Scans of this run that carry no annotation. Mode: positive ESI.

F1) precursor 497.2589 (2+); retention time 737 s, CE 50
Peak peak_mz RelativeIntensity
1 152.744 25
2 165.717 22
3 228.400 82
4 228.433 100
5 614.620 20

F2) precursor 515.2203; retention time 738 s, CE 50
Peak peak_mz RelativeIntensity
1 70.065 100
2 88.969 24
3 260.781 26
4 266.854 25
5 389.190 29
6 402.874 26

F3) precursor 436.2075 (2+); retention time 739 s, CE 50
Peak peak_mz RelativeIntensity
1 97.872 20
2 113.072 19
3 127.087 100
4 142.363 18
5 228.422 63
6 279.375 20
7 330.226 22
8 513.278 27
9 570.300 62
10 653.341 28
11 717.345 25

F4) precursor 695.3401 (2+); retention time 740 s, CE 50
Peak peak_mz RelativeIntensity
1 147.406 10
2 155.081 14
3 171.077 20
4 185.794 11
5 187.108 25
6 197.104 31
7 214.130 13
8 228.417 100
9 268.127 18
10 341.377 11
11 357.175 14
12 451.684 11
13 454.224 22
14 908.464 27
15 936.454 34
16 1170.423 14

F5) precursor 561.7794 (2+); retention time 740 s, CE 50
Peak peak_mz RelativeIntensity
1 118.626 10
2 120.429 11
3 129.102 17
4 153.120 8
5 165.327 10
6 184.140 10
7 228.410 100
8 265.692 9
9 669.341 11

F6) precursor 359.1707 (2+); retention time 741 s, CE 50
Peak peak_mz RelativeIntensity
1 155.882 16
2 228.411 100
3 317.181 21
4 366.842 19
5 513.656 20

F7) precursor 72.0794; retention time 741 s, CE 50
Peak peak_mz RelativeIntensity
1 55.054 100
2 57.057 17
3 72.081 86

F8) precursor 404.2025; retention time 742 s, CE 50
Peak peak_mz RelativeIntensity
1 72.081 67
2 79.058 46
3 84.081 100
4 129.102 99

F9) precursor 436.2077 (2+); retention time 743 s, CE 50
Peak peak_mz RelativeIntensity
1 119.909 11
2 127.086 20
3 154.482 12
4 228.411 100
5 231.475 15
6 263.301 11
7 327.577 13
8 422.839 13
9 498.496 15
10 570.302 28

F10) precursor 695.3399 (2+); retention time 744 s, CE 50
Peak peak_mz RelativeIntensity
1 171.076 78
2 186.711 28
3 187.108 75
4 197.104 70
5 228.419 100
6 300.119 41
7 343.160 27
8 393.096 24
9 454.234 65
10 513.244 30
11 669.334 34
12 695.347 25
13 877.521 27
14 908.468 38
15 936.455 65

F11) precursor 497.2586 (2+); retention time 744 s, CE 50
Peak peak_mz RelativeIntensity
1 126.134 13
2 127.086 18
3 129.102 19
4 135.674 12
5 154.498 16
6 171.078 21
7 178.791 13
8 228.418 100
9 578.634 14
10 621.338 20
11 678.362 19
12 841.510 13

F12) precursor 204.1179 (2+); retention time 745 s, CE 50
Peak peak_mz RelativeIntensity
1 70.065 98
2 84.081 80
3 129.102 23
4 188.052 17
5 190.499 20
6 215.863 20
7 228.401 94
8 228.434 100
9 252.965 21
10 332.013 18
11 369.010 17

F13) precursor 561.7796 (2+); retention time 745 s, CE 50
Peak peak_mz RelativeIntensity
1 129.102 50
2 187.107 33
3 228.407 100
4 291.816 27
5 471.270 36
6 669.342 36

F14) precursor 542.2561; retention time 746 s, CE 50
Peak peak_mz RelativeIntensity
1 70.065 100
2 105.024 38
3 110.071 38
4 114.974 31
5 364.157 31
6 374.448 34
7 445.888 29

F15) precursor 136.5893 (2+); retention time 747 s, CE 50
Peak peak_mz RelativeIntensity
1 60.055 10
2 70.065 100
3 71.068 3
4 91.054 4
5 116.071 7
6 130.098 3
7 175.119 15
8 228.426 7

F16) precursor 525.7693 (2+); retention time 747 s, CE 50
Peak peak_mz RelativeIntensity
1 127.087 33
2 143.081 13
3 193.966 12
4 228.402 100
5 228.435 88
6 419.517 15
7 562.463 12
8 654.438 12
9 896.460 21

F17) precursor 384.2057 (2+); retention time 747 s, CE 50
Peak peak_mz RelativeIntensity
1 80.953 21
2 85.119 23
3 89.090 20
4 104.293 26
5 110.072 47
6 158.993 22
7 180.784 24
8 203.199 20
9 228.429 100
10 256.355 20
11 318.011 24
12 394.163 24

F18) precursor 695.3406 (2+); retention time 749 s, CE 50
Peak peak_mz RelativeIntensity
1 167.096 15
2 171.076 20
3 175.122 13
4 187.106 15
5 228.423 100
6 251.974 14
7 300.119 18
8 454.235 22
9 639.451 14
10 753.931 16
11 1161.351 14

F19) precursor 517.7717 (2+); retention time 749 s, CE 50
Peak peak_mz RelativeIntensity
1 129.103 17
2 156.077 29
3 157.682 17
4 172.568 17
5 176.728 16
6 202.465 16
7 228.371 23
8 228.421 100
9 228.479 17
10 234.937 16
11 308.136 16
12 385.041 16
13 387.199 17
14 517.775 28
15 706.363 26
16 791.384 19

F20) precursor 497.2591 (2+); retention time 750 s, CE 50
Peak peak_mz RelativeIntensity
1 106.040 22
2 109.044 15
3 127.086 25
4 129.102 22
5 147.113 20
6 177.147 15
7 228.424 100
8 266.160 19
9 349.331 18
10 450.362 16
11 475.269 33
12 481.257 21
13 497.253 20
14 621.346 25
15 664.851 16

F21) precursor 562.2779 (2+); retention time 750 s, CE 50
Peak peak_mz RelativeIntensity
1 167.593 28
2 228.399 56
3 228.430 100
4 323.991 33
5 429.709 31
6 555.542 28
7 719.695 29
8 882.421 34

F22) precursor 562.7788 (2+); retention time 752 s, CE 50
Peak peak_mz RelativeIntensity
1 147.566 9
2 214.300 8
3 228.410 100
4 228.440 18
5 583.263 10
6 811.409 10
7 994.417 9

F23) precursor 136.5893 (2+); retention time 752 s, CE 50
Peak peak_mz RelativeIntensity
1 60.055 13
2 70.065 100
3 71.068 3
4 116.071 8
5 130.097 4
6 158.092 3
7 175.119 13
8 228.413 4

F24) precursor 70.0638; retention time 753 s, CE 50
Peak peak_mz RelativeIntensity
1 43.054 1
2 68.049 1
3 70.065 100

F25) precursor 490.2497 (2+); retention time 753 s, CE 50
Peak peak_mz RelativeIntensity
1 129.102 100
2 130.088 14
3 147.113 16
4 213.502 14
5 228.398 27
6 228.429 93
7 448.977 13

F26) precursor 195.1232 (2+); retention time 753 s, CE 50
Peak peak_mz RelativeIntensity
1 70.065 38
2 84.045 32
3 84.081 15
4 86.097 19
5 86.698 14
6 95.061 15
7 97.853 16
8 98.060 24
9 110.071 20
10 120.540 19
11 122.071 17
12 166.190 14
13 167.093 16
14 228.399 56
15 228.432 100
16 349.542 16
17 352.016 13

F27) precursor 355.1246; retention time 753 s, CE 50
Peak peak_mz RelativeIntensity
1 84.081 33
2 107.061 33
3 119.060 60
4 134.071 31
5 136.087 37
6 147.055 43
7 164.082 100
8 273.214 27
9 341.198 25

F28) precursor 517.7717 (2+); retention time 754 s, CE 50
Peak peak_mz RelativeIntensity
1 109.026 14
2 113.822 11
3 115.087 12
4 127.087 45
5 129.102 33
6 130.086 14
7 143.081 12
8 147.113 22
9 152.082 24
10 207.995 13
11 226.156 20
12 228.417 100
13 244.168 42
14 251.110 18
15 268.141 30
16 301.189 21
17 308.134 37
18 368.202 24
19 517.773 47
20 538.268 20
21 566.264 70
22 706.363 42
23 763.385 30
24 791.381 39

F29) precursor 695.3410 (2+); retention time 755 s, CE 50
Peak peak_mz RelativeIntensity
1 173.456 13
2 187.109 14
3 195.387 14
4 228.315 15
5 228.365 19
6 228.417 100
7 228.469 22

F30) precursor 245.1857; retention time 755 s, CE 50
Peak peak_mz RelativeIntensity
1 55.054 15
2 58.065 3
3 69.070 2
4 70.065 30
5 71.068 2
6 72.081 91
7 84.081 100
8 86.096 40
9 120.081 3
10 129.102 19
11 130.086 51
12 147.113 36

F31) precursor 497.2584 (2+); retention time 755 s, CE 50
Peak peak_mz RelativeIntensity
1 141.537 10
2 209.017 9
3 228.407 100
4 228.439 30
5 326.997 10
6 378.102 10
7 438.700 10
8 976.757 11

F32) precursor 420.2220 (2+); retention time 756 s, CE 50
Peak peak_mz RelativeIntensity
1 107.538 16
2 109.923 21
3 136.541 15
4 228.428 100
5 259.333 17
6 508.370 19
7 578.186 16
8 609.347 18

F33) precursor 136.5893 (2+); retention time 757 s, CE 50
Peak peak_mz RelativeIntensity
1 56.497 8
2 60.056 13
3 68.156 8
4 69.820 8
5 70.065 92
6 86.205 9
7 91.054 30
8 116.381 9
9 121.759 8
10 133.110 8
11 175.120 13
12 228.398 45
13 228.430 100

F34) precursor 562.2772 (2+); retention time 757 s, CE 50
Peak peak_mz RelativeIntensity
1 141.103 14
2 228.412 100
3 398.350 14
4 811.398 22

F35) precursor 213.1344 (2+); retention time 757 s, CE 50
Peak peak_mz RelativeIntensity
1 56.049 3
2 60.055 8
3 69.070 4
4 70.065 23
5 72.081 4
6 83.060 21
7 86.096 27
8 93.045 15
9 95.060 2
10 110.071 100
11 111.075 9
12 112.087 3
13 116.070 7
14 121.039 3
15 156.114 3
16 158.092 4
17 175.119 16
18 228.401 4
19 228.433 6
20 271.175 2
21 288.202 9

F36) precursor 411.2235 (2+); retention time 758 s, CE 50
Peak peak_mz RelativeIntensity
1 86.916 9
2 91.054 8
3 101.071 30
4 118.693 8
5 119.049 10
6 121.065 10
7 129.102 31
8 130.086 62
9 135.068 10
10 136.076 100
11 147.113 51
12 168.542 7
13 174.092 22
14 192.103 29
15 228.408 34
16 237.123 99
17 310.177 14
18 411.225 17
19 496.225 8
20 705.831 8

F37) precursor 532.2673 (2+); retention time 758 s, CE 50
Peak peak_mz RelativeIntensity
1 117.090 50
2 127.050 53
3 127.087 72
4 143.081 55
5 191.084 48
6 228.428 90
7 283.148 48
8 419.941 49
9 532.271 52
10 534.218 45
11 554.309 68
12 722.393 100
13 779.424 59

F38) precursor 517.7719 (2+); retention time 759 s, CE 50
Peak peak_mz RelativeIntensity
1 129.102 48
2 129.278 21
3 180.577 24
4 228.419 100
5 308.133 43
6 404.202 24
7 517.768 28
8 566.265 34
9 706.356 46
10 763.388 41

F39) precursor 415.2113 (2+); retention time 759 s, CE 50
Peak peak_mz RelativeIntensity
1 105.506 11
2 126.055 25
3 215.615 15
4 218.891 11
5 228.406 100
6 228.438 44
7 232.046 11
8 331.208 17

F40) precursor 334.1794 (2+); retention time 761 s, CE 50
Peak peak_mz RelativeIntensity
1 84.081 40
2 86.060 30
3 97.288 16
4 116.071 20
5 124.984 17
6 127.086 100
7 129.103 18
8 155.082 24
9 175.119 18
10 185.541 18
11 186.124 17
12 228.399 41
13 228.430 96
14 287.377 19
15 513.282 47

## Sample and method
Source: Escherichia coli
Mass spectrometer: Thermo Orbitrap Exploris 240
Time: 0 h
Material: culture supernatant
Dose: 4x MIC
Strain: clinical isolate
Project: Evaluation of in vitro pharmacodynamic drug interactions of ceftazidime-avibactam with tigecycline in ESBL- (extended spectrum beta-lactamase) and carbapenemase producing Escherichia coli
